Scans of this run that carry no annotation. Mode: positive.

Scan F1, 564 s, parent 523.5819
1) (138.112 69%)
2) (184.892 73%)
3) (214.131 58%)
4) (252.257 75%)
5) (254.985 98%)
6) (272.294 65%)
7) (273.158 73%)
8) (307.104 76%)
9) (452.378 78%)
10) (453.157 85%)
11) (456.843 71%)
12) (458.832 89%)
13) (477.258 95%)
14) (480.894 80%)
15) (487.655 71%)
16) (488.336 93%)
17) (498.609 98%)
18) (508.486 69%)
19) (512.370 85%)
20) (521.195 100%)
21) (521.253 67%)
22) (521.304 60%)

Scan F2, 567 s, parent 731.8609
1) (121.063 28%)
2) (158.966 30%)
3) (173.077 31%)
4) (213.078 28%)
5) (226.951 100%)
6) (270.987 27%)
7) (271.975 29%)
8) (297.953 29%)
9) (320.853 24%)
10) (320.873 29%)
11) (388.844 24%)
12) (418.234 26%)
13) (432.851 30%)
14) (437.192 26%)
15) (474.934 29%)
16) (514.882 24%)
17) (566.889 37%)
18) (580.642 25%)
19) (586.390 29%)
20) (599.940 26%)
21) (630.698 28%)
22) (663.491 25%)
23) (678.100 24%)
24) (687.490 34%)
25) (698.526 25%)
26) (699.036 45%)
27) (699.529 31%)
28) (700.974 26%)
29) (706.300 28%)
30) (712.490 33%)
31) (728.459 46%)
32) (729.185 33%)
33) (729.421 40%)
34) (729.504 35%)
35) (729.840 40%)

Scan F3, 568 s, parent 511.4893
1) (106.962 11%)
2) (134.998 21%)
3) (142.937 100%)
4) (142.980 5%)
5) (226.948 43%)
6) (264.927 24%)
7) (270.962 16%)
8) (270.985 9%)
9) (303.176 19%)
10) (306.943 23%)
11) (315.091 12%)
12) (320.957 17%)
13) (384.294 5%)
14) (441.341 10%)
15) (443.304 17%)
16) (469.349 8%)
17) (470.841 12%)
18) (502.321 12%)
19) (508.324 18%)
20) (508.795 21%)
21) (509.195 11%)
22) (509.283 10%)
23) (509.411 16%)

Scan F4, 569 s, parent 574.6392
1) (164.920 100%)
2) (226.948 27%)
3) (231.086 30%)
4) (237.966 30%)
5) (243.114 42%)
6) (306.167 30%)
7) (313.311 34%)
8) (319.185 68%)
9) (319.210 34%)
10) (353.020 26%)
11) (372.171 33%)
12) (378.281 42%)
13) (407.200 28%)
14) (451.359 30%)
15) (451.407 36%)
16) (481.345 42%)
17) (505.414 30%)
18) (534.407 33%)
19) (541.005 27%)
20) (546.374 28%)
21) (551.044 49%)
22) (571.397 94%)
23) (571.901 57%)
24) (572.202 33%)
25) (572.702 40%)
26) (572.903 70%)

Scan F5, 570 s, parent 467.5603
1) (133.087 49%)
2) (135.006 84%)
3) (144.085 47%)
4) (159.022 71%)
5) (184.896 46%)
6) (226.950 100%)
7) (251.061 79%)
8) (260.827 63%)
9) (261.973 59%)
10) (265.961 88%)
11) (325.024 57%)
12) (326.008 75%)
13) (356.874 71%)
14) (365.903 66%)
15) (367.160 56%)
16) (370.232 46%)
17) (379.133 62%)
18) (381.885 59%)
19) (395.244 43%)
20) (429.003 63%)
21) (456.282 78%)
22) (465.187 40%)
23) (465.235 51%)
24) (465.264 72%)

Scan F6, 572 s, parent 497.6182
1) (90.975 4%)
2) (107.086 12%)
3) (109.026 7%)
4) (124.902 6%)
5) (224.017 10%)
6) (226.950 100%)
7) (227.942 8%)
8) (228.958 10%)
9) (270.187 10%)
10) (294.945 15%)
11) (299.949 6%)
12) (331.151 9%)
13) (333.120 8%)
14) (341.312 8%)
15) (359.400 8%)
16) (362.923 26%)
17) (380.059 10%)
18) (387.304 6%)
19) (411.144 9%)
20) (412.905 9%)
21) (427.129 7%)
22) (430.892 8%)
23) (437.251 6%)
24) (458.936 7%)
25) (494.230 5%)
26) (494.566 12%)
27) (495.245 7%)
28) (495.301 6%)
29) (495.403 5%)
30) (495.562 4%)
31) (495.664 6%)

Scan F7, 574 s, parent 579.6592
1) (135.008 48%)
2) (141.100 49%)
3) (164.916 61%)
4) (199.053 39%)
5) (210.921 47%)
6) (214.848 34%)
7) (226.956 98%)
8) (226.961 44%)
9) (226.973 65%)
10) (239.953 41%)
11) (242.924 45%)
12) (270.974 45%)
13) (287.024 64%)
14) (310.896 38%)
15) (378.904 48%)
16) (397.077 61%)
17) (401.933 50%)
18) (445.973 44%)
19) (467.377 55%)
20) (469.436 32%)
21) (475.049 49%)
22) (487.265 52%)
23) (490.243 47%)
24) (505.874 40%)
25) (509.424 100%)
26) (546.382 53%)
27) (548.342 40%)
28) (555.072 60%)
29) (569.757 34%)
30) (576.211 39%)
31) (576.397 40%)
32) (576.713 51%)
33) (576.891 44%)
34) (576.952 42%)
35) (577.287 36%)
36) (577.442 89%)

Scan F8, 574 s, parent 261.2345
1) (133.066 61%)
2) (197.081 39%)
3) (197.780 52%)
4) (243.055 76%)
5) (248.137 58%)
6) (252.953 58%)
7) (259.083 100%)

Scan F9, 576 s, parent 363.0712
1) (98.982 35%)
2) (158.965 32%)
3) (190.130 10%)
4) (191.901 12%)
5) (197.213 7%)
6) (222.825 15%)
7) (226.950 100%)
8) (227.047 8%)
9) (227.996 9%)
10) (228.955 18%)
11) (265.187 18%)
12) (297.069 13%)
13) (360.366 9%)
14) (361.110 13%)
15) (361.151 24%)
16) (361.187 14%)

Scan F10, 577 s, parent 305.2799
1) (96.914 12%)
2) (126.001 52%)
3) (161.114 100%)
4) (177.074 92%)
5) (178.140 88%)
6) (201.929 54%)
7) (207.100 88%)
8) (213.258 88%)
9) (237.068 33%)
10) (238.061 81%)
11) (264.160 94%)
12) (286.775 77%)
13) (303.107 75%)
14) (303.133 77%)
15) (303.260 23%)

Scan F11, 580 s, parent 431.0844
1) (86.956 10%)
2) (158.964 10%)
3) (160.968 6%)
4) (163.879 6%)
5) (164.147 9%)
6) (174.019 5%)
7) (184.898 11%)
8) (226.951 100%)
9) (226.979 9%)
10) (227.954 6%)
11) (231.137 4%)
12) (289.084 5%)
13) (294.938 14%)
14) (303.309 11%)
15) (312.298 8%)
16) (320.862 5%)
17) (362.927 9%)
18) (364.834 8%)
19) (367.217 6%)
20) (368.190 8%)
21) (398.180 5%)
22) (428.339 7%)
23) (429.171 5%)
24) (429.242 9%)
25) (429.308 6%)

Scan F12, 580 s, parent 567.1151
1) (126.021 18%)
2) (135.001 15%)
3) (158.965 31%)
4) (160.862 11%)
5) (169.106 20%)
6) (180.967 16%)
7) (224.966 10%)
8) (226.950 77%)
9) (227.951 11%)
10) (283.248 15%)
11) (293.980 13%)
12) (294.939 46%)
13) (327.212 18%)
14) (362.925 100%)
15) (363.934 10%)
16) (364.929 13%)
17) (393.359 14%)
18) (430.293 11%)
19) (430.906 28%)
20) (464.248 16%)
21) (476.238 27%)
22) (498.886 19%)
23) (514.148 10%)
24) (526.228 9%)
25) (529.277 10%)
26) (552.372 13%)
27) (564.494 12%)
28) (564.924 15%)
29) (565.336 18%)
30) (565.444 12%)
31) (565.510 15%)

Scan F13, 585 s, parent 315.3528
1) (86.071 39%)
2) (105.051 50%)
3) (140.169 52%)
4) (181.953 42%)
5) (189.859 36%)
6) (192.909 22%)
7) (201.910 31%)
8) (201.961 37%)
9) (229.914 56%)
10) (230.198 50%)
11) (245.082 43%)
12) (246.068 42%)
13) (249.017 36%)
14) (249.922 48%)
15) (277.007 48%)
16) (313.209 100%)
17) (313.841 49%)

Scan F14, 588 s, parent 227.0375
1) (83.912 32%)
2) (97.895 31%)
3) (114.960 29%)
4) (131.068 42%)
5) (143.956 45%)
6) (158.964 100%)
7) (160.144 22%)
8) (160.202 11%)
9) (167.146 39%)
10) (170.090 43%)
11) (177.942 35%)
12) (197.113 33%)
13) (198.106 27%)
14) (208.165 29%)

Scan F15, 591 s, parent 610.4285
1) (118.005 23%)
2) (135.000 25%)
3) (174.811 21%)
4) (226.954 20%)
5) (265.018 24%)
6) (266.025 42%)
7) (270.977 34%)
8) (281.046 25%)
9) (285.007 19%)
10) (287.953 23%)
11) (301.055 21%)
12) (331.167 24%)
13) (338.967 24%)
14) (339.973 22%)
15) (341.017 21%)
16) (355.069 100%)
17) (356.066 35%)
18) (357.059 22%)
19) (357.955 20%)
20) (364.942 21%)
21) (371.096 22%)
22) (373.945 25%)
23) (406.480 24%)
24) (406.949 26%)
25) (417.046 21%)
26) (430.919 20%)
27) (472.913 28%)
28) (474.928 40%)
29) (475.936 20%)
30) (528.195 21%)
31) (583.887 20%)
32) (583.997 21%)
33) (590.401 21%)
34) (591.049 19%)
35) (607.361 25%)
36) (608.420 19%)

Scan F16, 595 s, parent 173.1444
1) (101.043 67%)
2) (108.938 100%)
3) (114.986 72%)
4) (132.073 82%)
5) (146.092 67%)
6) (160.110 75%)
7) (161.171 79%)

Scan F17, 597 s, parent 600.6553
1) (100.095 42%)
2) (135.000 53%)
3) (158.962 77%)
4) (217.102 48%)
5) (226.949 100%)
6) (227.956 47%)
7) (275.119 39%)
8) (328.917 51%)
9) (343.182 41%)
10) (350.974 41%)
11) (359.242 58%)
12) (360.242 67%)
13) (362.982 41%)
14) (363.801 56%)
15) (384.097 41%)
16) (423.044 42%)
17) (430.906 87%)
18) (430.939 53%)
19) (443.252 42%)
20) (463.228 39%)
21) (464.909 41%)
22) (473.295 46%)
23) (512.985 66%)
24) (535.274 39%)
25) (546.198 44%)
26) (563.361 51%)
27) (580.098 79%)
28) (591.120 68%)
29) (597.363 87%)
30) (598.363 47%)
31) (598.411 57%)

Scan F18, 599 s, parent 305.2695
1) (84.916 44%)
2) (96.980 69%)
3) (109.112 64%)
4) (132.987 67%)
5) (191.947 49%)
6) (236.991 57%)
7) (238.786 79%)
8) (290.744 52%)
9) (303.104 74%)
10) (303.135 80%)
11) (303.173 100%)

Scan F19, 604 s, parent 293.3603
1) (103.107 16%)
2) (112.077 29%)
3) (125.108 23%)
4) (131.057 17%)
5) (142.122 17%)
6) (158.964 37%)
7) (160.134 100%)
8) (161.130 24%)
9) (186.092 23%)
10) (226.955 19%)
11) (227.952 20%)
12) (257.852 4%)
13) (273.223 17%)

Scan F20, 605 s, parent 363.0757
1) (120.052 23%)
2) (129.986 20%)
3) (158.963 100%)
4) (186.080 9%)
5) (226.952 55%)
6) (227.948 5%)
7) (243.990 4%)
8) (250.992 7%)
9) (255.196 22%)
10) (323.069 10%)
11) (361.104 37%)
12) (361.148 16%)

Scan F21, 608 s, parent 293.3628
1) (90.975 7%)
2) (140.108 20%)
3) (142.123 16%)
4) (158.964 34%)
5) (160.134 100%)
6) (161.188 16%)
7) (166.110 18%)
8) (185.037 14%)
9) (214.114 7%)
10) (226.947 14%)
11) (227.945 13%)
12) (273.040 17%)
13) (273.211 16%)

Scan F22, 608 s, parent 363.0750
1) (119.969 17%)
2) (156.996 10%)
3) (159.005 39%)
4) (160.955 6%)
5) (206.058 8%)
6) (226.996 100%)
7) (227.997 11%)
8) (270.291 5%)
9) (299.215 14%)
10) (359.839 9%)
11) (361.184 9%)
12) (361.218 15%)
13) (361.301 8%)
14) (361.339 4%)

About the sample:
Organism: Homo sapiens
MS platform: maXis
Sample: extract: ethanol-water (1:1); material: skin swab; method: electrospray ionization (positive), C18 reverse phase, maXis Impact; clinical group: healthy
Study: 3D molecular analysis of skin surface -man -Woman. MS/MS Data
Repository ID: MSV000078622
